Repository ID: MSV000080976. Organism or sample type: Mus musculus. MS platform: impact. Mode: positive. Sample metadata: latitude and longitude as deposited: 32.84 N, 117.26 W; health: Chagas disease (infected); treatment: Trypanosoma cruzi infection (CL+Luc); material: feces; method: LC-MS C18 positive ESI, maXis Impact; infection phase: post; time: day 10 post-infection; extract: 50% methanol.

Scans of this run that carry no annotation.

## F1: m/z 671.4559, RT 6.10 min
103.0797 (14), 117.0915 (8), 131.0739 (100), 132.0773 (10), 175.1388 (12), 189.1160 (6), 201.1629 (5), 261.1876 (6), 277.2188 (9), 357.2794 (31), 358.2825 (20), 431.2547 (6), 449.2542 (6), 669.4471 (5)

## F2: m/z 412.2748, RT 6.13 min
107.0900 (7), 119.0904 (8), 121.1050 (7), 133.1048 (10), 135.1205 (14), 149.1363 (11), 159.1210 (8), 161.1367 (16), 201.1675 (8), 215.1828 (13), 247.1705 (8), 357.2802 (100), 358.2840 (20), 395.2263 (11)

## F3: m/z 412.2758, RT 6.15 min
109.1072 (10), 121.1064 (10), 133.1066 (9), 135.1203 (18), 147.1202 (12), 149.1366 (10), 161.1353 (15), 215.1831 (16), 221.1562 (10), 247.1729 (12), 275.2038 (10), 357.2813 (100), 358.2855 (26), 395.2259 (14)

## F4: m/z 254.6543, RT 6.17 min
93.0745 (100), 95.0907 (61), 105.0738 (59), 107.0903 (68), 109.1062 (42), 119.0895 (50), 121.1048 (40), 130.0510 (47), 137.0578 (37), 144.0672 (37), 170.0832 (37), 203.0628 (42), 217.0790 (51), 225.1363 (93)

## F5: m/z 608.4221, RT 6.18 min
161.1354 (5), 215.1838 (4), 247.1731 (4), 357.2809 (100), 358.2835 (25), 359.2886 (4), 403.2685 (5), 431.2479 (19), 432.2531 (4), 447.2435 (7), 449.2582 (46), 450.2621 (15), 467.2701 (19), 468.2732 (6)

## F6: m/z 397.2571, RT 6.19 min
85.0329 (10), 95.0905 (4), 109.1056 (6), 121.1050 (10), 135.1206 (5), 144.1065 (9), 147.1225 (8), 161.1370 (5), 175.1519 (6), 229.1986 (5), 263.1990 (4), 357.2799 (26), 358.2836 (5), 397.2584 (100)

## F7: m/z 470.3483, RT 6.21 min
85.0328 (45), 95.0905 (17), 107.0903 (13), 121.1061 (20), 135.1215 (14), 149.1358 (18), 165.0927 (13), 277.2179 (30), 278.2207 (13), 431.2480 (20), 449.2600 (19), 467.2646 (14), 468.2825 (15), 470.3503 (100)

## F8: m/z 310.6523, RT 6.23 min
123.0485 (12), 147.1209 (11), 159.1230 (10), 186.0253 (14), 202.0220 (18), 220.0332 (28), 222.0477 (17), 230.0151 (16), 238.0413 (26), 240.0589 (25), 248.0250 (44), 266.0356 (100), 267.0390 (10), 284.0454 (12)

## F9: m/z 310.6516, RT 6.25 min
105.0739 (14), 107.0900 (13), 123.0482 (37), 186.0272 (18), 202.0210 (21), 204.0357 (19), 220.0314 (34), 222.0473 (22), 230.0133 (18), 238.0410 (40), 240.0565 (29), 248.0273 (49), 266.0365 (100), 284.0467 (12)

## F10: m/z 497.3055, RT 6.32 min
131.0745 (8), 184.0778 (8), 230.1201 (6), 259.1440 (7), 335.1915 (11), 349.2058 (10), 353.2021 (15), 367.2154 (23), 368.2177 (6), 385.2266 (10), 461.2886 (25), 461.7916 (11), 495.3047 (60), 497.3046 (100)

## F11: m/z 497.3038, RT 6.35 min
131.0730 (9), 201.1006 (7), 230.1188 (6), 327.1961 (7), 333.2436 (7), 335.1902 (14), 353.2020 (11), 367.2175 (27), 368.2226 (9), 385.2259 (10), 461.2917 (18), 461.7905 (15), 495.3101 (96), 497.3039 (100)

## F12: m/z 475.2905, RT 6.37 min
121.1051 (9), 165.0927 (16), 230.1190 (9), 306.2803 (39), 431.2514 (33), 432.2549 (10), 439.2846 (12), 439.7753 (9), 449.2576 (32), 450.2632 (9), 467.2690 (17), 473.2598 (8), 473.3324 (26), 475.2913 (100)

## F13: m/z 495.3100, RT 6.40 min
165.0959 (5), 184.0769 (5), 327.1949 (6), 335.1929 (5), 353.2020 (4), 355.1919 (4), 367.2173 (8), 368.2191 (3), 411.2493 (12), 412.2544 (5), 461.2978 (3), 461.7928 (4), 493.3037 (5), 495.3097 (100)

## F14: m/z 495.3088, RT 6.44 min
165.0954 (4), 184.0778 (4), 327.1954 (7), 335.1913 (2), 355.1926 (5), 367.2185 (5), 385.2281 (4), 411.2512 (14), 412.2532 (2), 449.2571 (2), 450.2603 (3), 461.2990 (2), 461.7944 (3), 495.3088 (100)

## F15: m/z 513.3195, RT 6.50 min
124.0431 (1), 149.0993 (1), 369.2056 (3), 370.2130 (1), 431.2504 (2), 449.2588 (2), 467.2659 (2), 493.2820 (2), 496.3690 (1), 511.3042 (48), 513.3206 (100)

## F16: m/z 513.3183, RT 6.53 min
131.0754 (6), 327.1845 (2), 449.2654 (2), 493.2879 (4), 511.3045 (46), 513.3203 (100)

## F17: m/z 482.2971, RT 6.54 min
131.0744 (14), 181.0850 (5), 201.0980 (8), 308.2972 (25), 309.3009 (7), 347.2074 (4), 411.3277 (7), 446.2881 (32), 446.7839 (19), 447.2870 (5), 463.2810 (11), 465.3038 (5), 479.2719 (6), 482.2982 (100)

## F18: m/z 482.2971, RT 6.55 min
121.1039 (5), 131.0745 (14), 149.1014 (6), 174.0953 (7), 201.0966 (9), 230.1214 (6), 308.2976 (47), 309.2991 (10), 411.3279 (4), 437.2651 (5), 446.2856 (18), 446.7870 (20), 463.2809 (5), 482.2969 (100)

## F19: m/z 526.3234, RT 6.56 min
131.0743 (10), 165.0947 (5), 201.0994 (5), 230.1190 (3), 259.1387 (3), 284.1576 (2), 313.1767 (2), 351.1824 (2), 490.2537 (2), 490.3146 (31), 490.8141 (21), 491.3170 (8), 493.2971 (2), 526.3226 (100)

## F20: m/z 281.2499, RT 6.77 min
67.0601 (21), 79.0582 (22), 81.0752 (58), 83.0906 (35), 93.0757 (35), 95.0901 (100), 105.0741 (31), 107.0895 (39), 109.1056 (61), 119.0887 (27), 121.1057 (32), 133.1067 (28), 135.1209 (22), 147.1199 (29)

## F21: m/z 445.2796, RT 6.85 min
95.0902 (13), 109.1046 (10), 147.1226 (13), 165.0945 (22), 173.0861 (10), 181.0830 (12), 194.1104 (16), 201.0986 (30), 230.1171 (14), 409.2690 (28), 409.7705 (16), 410.2728 (12), 425.3456 (18), 445.2790 (100)

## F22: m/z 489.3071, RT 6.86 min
109.1054 (4), 117.0964 (3), 135.1248 (2), 153.0935 (2), 165.0954 (4), 180.0775 (3), 223.1280 (3), 337.2114 (2), 433.2364 (3), 453.2963 (18), 453.7896 (6), 487.3087 (4), 487.3396 (6), 489.3049 (100)

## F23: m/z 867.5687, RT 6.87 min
131.0743 (2), 795.5447 (3), 796.5489 (1), 867.5670 (100)

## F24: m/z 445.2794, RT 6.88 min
120.0842 (13), 135.1205 (11), 145.1048 (8), 151.0778 (11), 165.0938 (10), 173.0889 (10), 174.0923 (7), 181.0800 (8), 201.1007 (20), 230.1175 (10), 409.2688 (30), 409.7643 (13), 443.2753 (7), 445.2792 (100)

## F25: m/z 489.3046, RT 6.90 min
147.1190 (3), 161.0831 (4), 165.0951 (3), 166.0999 (3), 317.1589 (2), 401.1795 (3), 419.1736 (6), 420.1781 (3), 433.2366 (3), 437.1899 (3), 453.3062 (4), 453.7979 (8), 487.3433 (5), 489.3026 (100)

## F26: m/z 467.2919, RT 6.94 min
117.0973 (3), 121.1036 (4), 249.1089 (3), 337.2045 (4), 465.2964 (9), 467.2931 (100)

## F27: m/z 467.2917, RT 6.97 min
135.1219 (4), 155.0154 (5), 223.1345 (4), 226.1449 (6), 239.1434 (4), 431.2820 (4), 438.2908 (5), 465.2986 (5), 467.2939 (100)

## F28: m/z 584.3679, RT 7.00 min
103.0804 (3), 117.0959 (1), 131.0739 (13), 194.1078 (1), 201.0990 (5), 230.1194 (2), 259.1423 (4), 519.3356 (3), 548.3574 (32), 548.8579 (17), 549.3581 (4), 549.8538 (2), 581.4253 (1), 584.3637 (100)

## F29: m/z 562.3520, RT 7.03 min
103.0807 (2), 131.0742 (9), 181.0842 (1), 201.0997 (4), 230.1206 (3), 259.1407 (2), 288.1595 (2), 327.1808 (2), 497.3266 (1), 526.3403 (28), 526.8416 (24), 527.3527 (3), 559.3533 (2), 562.3515 (100)

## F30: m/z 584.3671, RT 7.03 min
117.0954 (2), 131.0754 (7), 230.1262 (2), 259.1412 (2), 288.1579 (2), 371.2223 (2), 493.2908 (2), 548.3567 (24), 548.8063 (2), 548.8589 (12), 549.3586 (6), 549.8596 (3), 555.3613 (2), 584.3652 (100)

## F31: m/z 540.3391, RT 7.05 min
117.0939 (2), 131.0732 (6), 175.1354 (1), 189.1152 (2), 201.0986 (2), 259.1434 (2), 433.2578 (1), 491.4527 (1), 504.3298 (18), 504.8318 (10), 505.3329 (4), 537.3468 (1), 538.4393 (3), 540.3387 (100)

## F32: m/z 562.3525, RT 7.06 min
95.0884 (1), 117.0961 (1), 131.0757 (5), 181.0827 (2), 201.1006 (2), 259.1462 (2), 515.3300 (2), 526.3448 (17), 526.8393 (6), 527.3455 (2), 527.8433 (1), 533.3537 (2), 559.3621 (2), 562.3527 (100)

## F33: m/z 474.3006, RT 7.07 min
109.1064 (5), 131.0733 (7), 133.1030 (5), 165.0941 (22), 174.0970 (4), 194.1110 (4), 201.1002 (9), 205.1244 (6), 231.1417 (5), 249.1051 (5), 259.1438 (4), 438.2874 (47), 438.7921 (26), 474.3004 (100)

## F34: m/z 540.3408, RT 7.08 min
103.0798 (1), 131.0749 (5), 133.0934 (1), 160.0587 (1), 174.0943 (1), 419.2214 (2), 498.3571 (1), 504.3251 (9), 504.8297 (7), 505.3300 (2), 511.3337 (2), 540.3394 (100)

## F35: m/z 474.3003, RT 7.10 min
131.0724 (5), 165.0948 (9), 189.0907 (3), 191.1105 (3), 199.1532 (3), 201.0984 (5), 203.1105 (3), 205.1228 (3), 231.1387 (3), 259.1406 (3), 438.2893 (37), 438.7909 (15), 439.2944 (8), 474.2996 (100)

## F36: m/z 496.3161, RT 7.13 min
124.0446 (6), 131.0739 (4), 155.0119 (4), 447.2897 (3), 451.2774 (4), 460.3011 (8), 460.8061 (8), 461.3059 (3), 467.3174 (3), 467.8087 (4), 468.3296 (3), 493.2976 (4), 496.3134 (100)

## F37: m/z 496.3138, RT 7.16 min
98.9891 (2), 107.0906 (3), 117.0975 (2), 155.0162 (6), 389.2047 (2), 460.3012 (3), 460.8113 (2), 467.3098 (4), 467.8136 (3), 493.2871 (3), 496.3130 (100)

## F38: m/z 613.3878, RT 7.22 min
103.0774 (3), 131.0741 (13), 157.1239 (2), 201.1001 (3), 230.1200 (3), 247.1526 (1), 259.1436 (3), 288.1581 (2), 577.3766 (28), 577.8804 (15), 578.3820 (9), 578.8842 (3), 610.3448 (2), 613.3859 (100)

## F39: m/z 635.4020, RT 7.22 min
131.0747 (9), 321.2107 (8), 335.1912 (5), 339.2221 (56), 353.2003 (10), 357.2324 (80), 358.2343 (7), 371.2071 (3), 375.2442 (41), 376.2468 (4), 599.3915 (22), 599.8905 (15), 600.3931 (8), 635.4008 (100)

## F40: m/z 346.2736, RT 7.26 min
95.0892 (4), 346.2732 (100)

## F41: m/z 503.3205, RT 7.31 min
103.0802 (2), 131.0756 (8), 201.0973 (2), 230.1207 (3), 259.1405 (2), 339.2220 (3), 447.2923 (2), 467.3112 (58), 467.8125 (28), 468.3133 (13), 500.3465 (4), 500.3833 (4), 501.3635 (5), 503.3203 (100)

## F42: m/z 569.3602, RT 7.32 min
103.0445 (1), 117.0948 (3), 131.0741 (2), 142.9436 (1), 242.2859 (1), 255.1601 (1), 361.1791 (1), 419.2253 (2), 533.3491 (3), 533.8533 (2), 535.3065 (1), 540.3568 (2), 540.8604 (1), 569.3607 (100)

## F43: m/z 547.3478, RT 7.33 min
117.0946 (3), 131.0751 (2), 175.1374 (2), 255.1577 (1), 317.1648 (1), 433.2440 (2), 505.3264 (1), 511.3372 (5), 511.8390 (4), 512.3466 (2), 518.3461 (2), 518.8435 (2), 523.3327 (1), 547.3472 (100)

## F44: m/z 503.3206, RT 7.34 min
122.0327 (2), 131.0744 (6), 175.1385 (2), 180.0759 (2), 201.0986 (3), 230.1205 (5), 327.1752 (2), 467.2192 (2), 467.3105 (57), 467.8141 (32), 468.3110 (8), 468.8175 (5), 501.3505 (4), 503.3204 (100)

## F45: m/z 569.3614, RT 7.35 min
131.0737 (1), 142.9418 (2), 157.1077 (1), 175.1380 (1), 233.1817 (1), 361.1833 (2), 533.3554 (3), 533.8593 (2), 534.3603 (2), 536.3253 (1), 540.3557 (2), 541.3587 (1), 567.3429 (1), 569.3606 (100)

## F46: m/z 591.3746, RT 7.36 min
117.0950 (2), 131.0732 (4), 151.0808 (2), 175.1383 (2), 347.1668 (1), 555.3643 (7), 555.8600 (5), 556.3649 (2), 562.3743 (3), 589.3367 (2), 589.3931 (4), 591.3719 (100)

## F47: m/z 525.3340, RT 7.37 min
117.0953 (2), 131.0754 (4), 142.9444 (3), 184.0765 (4), 331.1737 (2), 489.3221 (5), 489.8162 (3), 490.3189 (2), 496.3290 (2), 523.2835 (2), 525.3353 (100)

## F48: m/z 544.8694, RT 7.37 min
117.0946 (44), 255.1594 (21), 259.1487 (21), 375.1982 (32), 433.2442 (42), 505.3266 (31), 511.3352 (100), 511.8386 (30), 518.3389 (30), 518.8401 (36), 519.3422 (20), 523.3367 (34), 541.3516 (22), 541.8544 (23)

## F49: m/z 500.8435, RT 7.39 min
131.0781 (6), 194.1116 (5), 201.1012 (11), 371.2203 (5), 467.3101 (100), 467.8135 (39), 468.3171 (10), 498.3477 (7), 499.3265 (19)

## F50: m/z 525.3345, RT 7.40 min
99.0852 (1), 117.0937 (2), 131.0767 (2), 142.0306 (1), 184.0774 (2), 331.1744 (2), 389.2125 (2), 447.2604 (2), 489.3195 (4), 489.8205 (2), 496.3300 (3), 496.8361 (3), 505.3034 (2), 525.3354 (100)

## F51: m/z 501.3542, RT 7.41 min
131.0751 (6), 175.1325 (6), 230.1263 (5), 403.2303 (5), 467.3119 (38), 467.8141 (28), 468.3170 (8), 498.3348 (5), 499.3376 (7), 499.3792 (16), 501.3577 (100)

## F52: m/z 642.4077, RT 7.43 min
103.0819 (4), 117.0943 (3), 131.0745 (15), 165.0973 (5), 279.2334 (2), 339.2216 (3), 346.2713 (3), 357.2348 (8), 469.3658 (6), 606.3981 (22), 606.8972 (10), 607.3979 (7), 639.4946 (2), 642.4080 (100)

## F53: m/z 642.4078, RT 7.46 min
117.0949 (7), 131.0740 (11), 165.0930 (6), 175.1367 (4), 189.1164 (2), 343.2272 (2), 346.2762 (3), 357.2285 (2), 469.3667 (6), 606.3935 (16), 606.8879 (8), 607.3991 (4), 639.4822 (2), 642.4076 (100)

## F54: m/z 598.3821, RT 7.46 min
103.0802 (3), 131.0745 (13), 132.0770 (2), 189.1192 (2), 230.1205 (2), 279.2378 (1), 288.1646 (1), 462.2701 (2), 562.3699 (21), 562.8718 (17), 563.3739 (4), 563.8795 (2), 595.3672 (2), 598.3813 (100)

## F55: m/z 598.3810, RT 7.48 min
117.0952 (4), 131.0737 (7), 175.1374 (2), 189.1185 (1), 201.0971 (1), 230.1210 (2), 443.2642 (1), 533.3295 (1), 562.3705 (21), 562.8712 (13), 563.3741 (3), 569.3782 (1), 595.3806 (1), 598.3811 (100)

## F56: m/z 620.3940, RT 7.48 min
103.0438 (2), 103.0791 (2), 117.0961 (4), 131.0742 (9), 175.1377 (1), 353.2021 (3), 584.3829 (15), 584.8864 (11), 585.3890 (6), 585.8958 (1), 591.3959 (2), 617.4373 (2), 618.4012 (2), 620.3947 (100)

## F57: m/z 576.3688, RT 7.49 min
117.0953 (3), 131.0745 (9), 288.1651 (2), 540.3584 (21), 540.8584 (13), 541.3568 (4), 541.8608 (2), 573.3678 (5), 576.3660 (100)

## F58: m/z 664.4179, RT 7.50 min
117.0951 (5), 131.0728 (5), 175.1379 (5), 628.3743 (2), 628.4100 (4), 628.9154 (3), 629.4193 (3), 629.9059 (1), 635.4168 (2), 643.9059 (2), 661.4604 (4), 664.4202 (100)

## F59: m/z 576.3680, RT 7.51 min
103.0415 (2), 118.1000 (1), 131.0737 (4), 175.1349 (1), 201.1000 (3), 433.2472 (2), 540.3584 (13), 540.8564 (7), 541.3575 (4), 541.8519 (2), 547.3706 (2), 573.3367 (2), 573.3999 (1), 576.3682 (100)

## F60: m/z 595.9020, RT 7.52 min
117.0950 (79), 131.0753 (56), 175.1364 (52), 233.1808 (18), 337.2528 (19), 361.1910 (18), 429.2850 (22), 477.2704 (20), 562.3686 (100), 562.8715 (55), 569.3794 (33), 569.8793 (34), 592.3870 (28), 593.3495 (23)

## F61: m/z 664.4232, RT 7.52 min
103.0816 (3), 117.0935 (6), 131.0734 (4), 175.1351 (5), 371.2461 (2), 377.1748 (2), 493.2716 (3), 628.3778 (7), 628.4150 (7), 628.9026 (4), 629.3981 (3), 661.4551 (6), 662.3956 (6), 664.4194 (100)

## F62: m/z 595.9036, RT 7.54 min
103.0440 (29), 117.0948 (100), 131.0737 (28), 157.1272 (22), 175.1366 (74), 361.1879 (30), 477.2683 (25), 535.3105 (25), 562.3716 (75), 562.8753 (41), 569.3718 (47), 569.8809 (39), 592.8978 (27), 593.3598 (37)

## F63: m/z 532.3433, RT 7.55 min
131.0733 (6), 331.2087 (2), 371.2350 (2), 389.2541 (2), 496.3312 (40), 496.8327 (23), 497.3355 (12), 497.8375 (2), 505.3292 (2), 532.3416 (100)

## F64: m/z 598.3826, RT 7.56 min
103.0430 (2), 117.0952 (2), 131.0750 (2), 175.1368 (1), 361.1876 (1), 419.2236 (1), 477.2708 (1), 535.3171 (1), 562.3701 (2), 562.8804 (2), 569.3735 (3), 569.8829 (2), 593.3590 (1), 598.3823 (100)

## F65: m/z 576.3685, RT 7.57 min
99.0867 (1), 103.0433 (1), 117.0951 (3), 175.1362 (2), 317.1572 (1), 375.2029 (1), 433.2404 (2), 491.2802 (1), 540.3590 (2), 540.8587 (1), 547.3667 (2), 547.8685 (3), 549.3252 (2), 576.3699 (100)

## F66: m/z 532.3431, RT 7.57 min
103.0803 (2), 131.0739 (5), 132.0785 (1), 181.0869 (2), 193.1174 (2), 230.1204 (2), 447.3057 (1), 496.3318 (43), 496.7739 (3), 496.8334 (28), 497.3380 (7), 505.3369 (1), 532.3411 (100)

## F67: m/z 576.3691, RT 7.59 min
103.0433 (2), 117.0960 (3), 175.1335 (1), 317.1649 (1), 375.2028 (2), 433.2481 (1), 491.2841 (2), 540.3694 (1), 540.8630 (1), 547.3666 (2), 547.8718 (2), 548.3682 (1), 549.3270 (1), 576.3690 (100)

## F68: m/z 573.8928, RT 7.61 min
87.0502 (57), 103.0424 (42), 117.0955 (100), 175.1378 (80), 375.2004 (43), 389.2538 (62), 433.2466 (91), 491.2940 (58), 540.3557 (85), 547.3697 (83), 547.8655 (56), 549.3278 (41), 570.3822 (50), 571.3828 (46)

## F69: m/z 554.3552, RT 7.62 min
89.0644 (1), 117.0953 (3), 131.0691 (2), 175.1359 (2), 313.1945 (1), 331.1747 (1), 389.2169 (1), 389.2565 (2), 447.2536 (1), 505.3006 (2), 518.3497 (2), 518.8488 (1), 525.3492 (3), 554.3563 (100)

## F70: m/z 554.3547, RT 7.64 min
117.0965 (2), 131.0742 (1), 175.1359 (1), 313.2027 (2), 331.1741 (1), 389.2191 (4), 447.2582 (2), 506.3025 (1), 518.3431 (1), 518.8452 (1), 525.3545 (5), 525.8545 (4), 526.3614 (1), 554.3549 (100)

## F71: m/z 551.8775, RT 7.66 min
131.0728 (34), 157.1262 (22), 175.1401 (25), 233.1820 (24), 331.1761 (34), 331.2090 (37), 389.2170 (47), 447.2580 (34), 488.3298 (27), 505.3039 (40), 518.3438 (26), 518.8467 (30), 525.3526 (100), 525.8531 (80)

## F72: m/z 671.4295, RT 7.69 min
81.0365 (2), 115.0793 (2), 117.0956 (3), 131.0752 (4), 157.1103 (2), 175.1361 (5), 186.1289 (1), 279.2342 (2), 635.4084 (3), 635.9146 (5), 636.4286 (2), 668.4078 (2), 668.5105 (2), 671.4293 (100)

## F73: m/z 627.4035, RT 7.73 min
117.0955 (3), 131.0747 (2), 157.1268 (1), 175.1374 (3), 335.1913 (2), 361.1877 (1), 389.2507 (1), 419.2287 (1), 591.3956 (4), 591.8962 (3), 593.3518 (1), 598.4026 (1), 598.8989 (2), 627.4034 (100)

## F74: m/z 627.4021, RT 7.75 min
103.0430 (1), 117.0950 (4), 175.1363 (2), 313.2007 (1), 361.1855 (1), 389.2495 (1), 419.2283 (2), 535.3055 (1), 591.3896 (1), 591.8853 (1), 593.3487 (2), 598.4035 (2), 598.9033 (1), 627.4028 (100)

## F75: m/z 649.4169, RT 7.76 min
117.0957 (4), 131.0738 (2), 175.1362 (4), 347.1702 (2), 389.2519 (2), 405.2125 (2), 463.2533 (2), 521.2917 (2), 579.3373 (2), 591.7233 (2), 613.4037 (2), 613.9088 (2), 620.4159 (1), 649.4155 (100)

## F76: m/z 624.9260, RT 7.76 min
117.0954 (78), 131.0730 (29), 147.0687 (26), 175.1365 (76), 313.2002 (25), 361.1859 (34), 419.2313 (28), 477.2726 (47), 535.3073 (44), 591.3956 (44), 593.3562 (43), 598.3977 (36), 621.4169 (42), 622.0303 (100)

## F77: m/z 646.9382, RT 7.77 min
103.0429 (21), 117.0951 (53), 175.1371 (20), 233.1762 (20), 331.2263 (28), 347.1721 (23), 463.2444 (29), 471.3855 (22), 521.2938 (23), 579.3333 (36), 613.3990 (21), 637.3750 (40), 643.4304 (100), 643.9304 (36)

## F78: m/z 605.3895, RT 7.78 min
103.0433 (2), 117.0947 (2), 131.0744 (1), 175.1353 (2), 313.2021 (1), 375.2001 (1), 389.2514 (1), 433.2452 (1), 491.2823 (2), 549.3228 (1), 569.3774 (1), 576.3840 (2), 576.8830 (1), 605.3893 (100)

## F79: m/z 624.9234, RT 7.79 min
99.0855 (19), 103.0429 (19), 117.0954 (35), 131.0737 (23), 361.1841 (24), 419.2270 (27), 477.2611 (26), 535.3038 (18), 591.3931 (19), 593.3615 (29), 598.3997 (28), 598.8937 (26), 621.4196 (41), 622.0317 (100)

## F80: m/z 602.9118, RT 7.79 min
87.0483 (42), 103.0435 (42), 108.0905 (47), 117.0950 (97), 131.0754 (60), 161.0861 (35), 175.1361 (100), 331.2128 (37), 375.2006 (66), 433.2418 (69), 569.3744 (37), 576.3848 (63), 576.8823 (37), 599.4045 (63)

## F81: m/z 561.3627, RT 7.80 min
103.0807 (2), 131.0753 (3), 175.1351 (3), 389.2457 (3), 447.2976 (2), 525.3541 (39), 525.8552 (28), 526.3539 (10), 526.8608 (2), 558.0229 (2), 558.3548 (5), 558.6846 (3), 559.3813 (4), 561.3619 (100)

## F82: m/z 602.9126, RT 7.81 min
103.0434 (41), 108.0896 (35), 117.0946 (91), 131.0748 (38), 175.1348 (65), 313.2058 (38), 317.1515 (34), 375.2007 (54), 433.2411 (41), 491.2824 (69), 549.3289 (64), 569.3798 (31), 576.3917 (100), 599.3994 (62)

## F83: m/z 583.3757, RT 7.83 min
117.0940 (3), 131.0750 (2), 132.0803 (2), 175.1360 (2), 389.2216 (2), 389.2543 (1), 447.2578 (2), 505.3046 (1), 547.3633 (2), 554.3760 (6), 554.8816 (3), 555.3824 (1), 563.3439 (2), 583.3765 (100)

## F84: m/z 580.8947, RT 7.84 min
117.0569 (31), 117.0949 (79), 131.0746 (48), 157.1276 (28), 175.1380 (65), 233.1757 (36), 331.1669 (25), 389.2189 (43), 429.2796 (25), 447.2618 (64), 554.3693 (100), 554.8743 (52), 563.3752 (35), 577.8810 (30)

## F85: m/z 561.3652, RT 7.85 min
87.0505 (6), 99.0859 (6), 117.0964 (5), 131.0749 (8), 175.1374 (8), 525.3525 (29), 525.8542 (26), 526.3533 (12), 558.0171 (12), 558.3570 (13), 558.6882 (6), 559.0353 (7), 559.3748 (9), 561.3626 (100)

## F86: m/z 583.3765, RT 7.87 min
108.0923 (1), 117.0584 (1), 117.0947 (2), 175.1367 (2), 313.2032 (1), 331.1693 (1), 389.2130 (2), 447.2548 (2), 505.2956 (1), 528.0137 (1), 554.3741 (4), 554.8729 (3), 555.3799 (1), 583.3749 (100)

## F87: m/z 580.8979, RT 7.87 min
117.0579 (43), 117.0946 (51), 175.1359 (68), 352.8394 (22), 389.2198 (39), 447.2603 (68), 505.2946 (35), 505.3284 (30), 547.8739 (25), 554.3701 (100), 554.8757 (53), 555.3814 (26), 563.3403 (30), 577.8853 (23)

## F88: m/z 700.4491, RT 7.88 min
81.0368 (2), 99.0868 (2), 115.0781 (2), 117.0946 (5), 131.0746 (7), 175.1381 (2), 233.1788 (2), 639.4192 (2), 664.4437 (3), 664.9474 (5), 665.4460 (2), 700.4501 (100)

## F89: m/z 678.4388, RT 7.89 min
108.0905 (2), 117.0973 (3), 131.0746 (4), 175.1387 (4), 313.1958 (2), 642.4156 (3), 642.9291 (5), 643.4399 (1), 649.4332 (1), 675.4203 (2), 676.4210 (2), 678.4351 (100)

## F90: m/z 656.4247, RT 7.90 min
117.0955 (5), 131.0737 (4), 133.0901 (2), 157.1249 (1), 175.1381 (3), 313.1959 (1), 620.4106 (6), 620.9130 (8), 621.4117 (4), 621.9108 (2), 656.4240 (100)

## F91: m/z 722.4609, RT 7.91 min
103.0425 (2), 115.0799 (2), 117.0952 (6), 131.0724 (3), 157.1073 (3), 157.1249 (2), 175.1359 (4), 186.1245 (3), 215.1470 (2), 233.1785 (2), 389.2559 (3), 447.2983 (2), 667.3883 (3), 722.4625 (100)
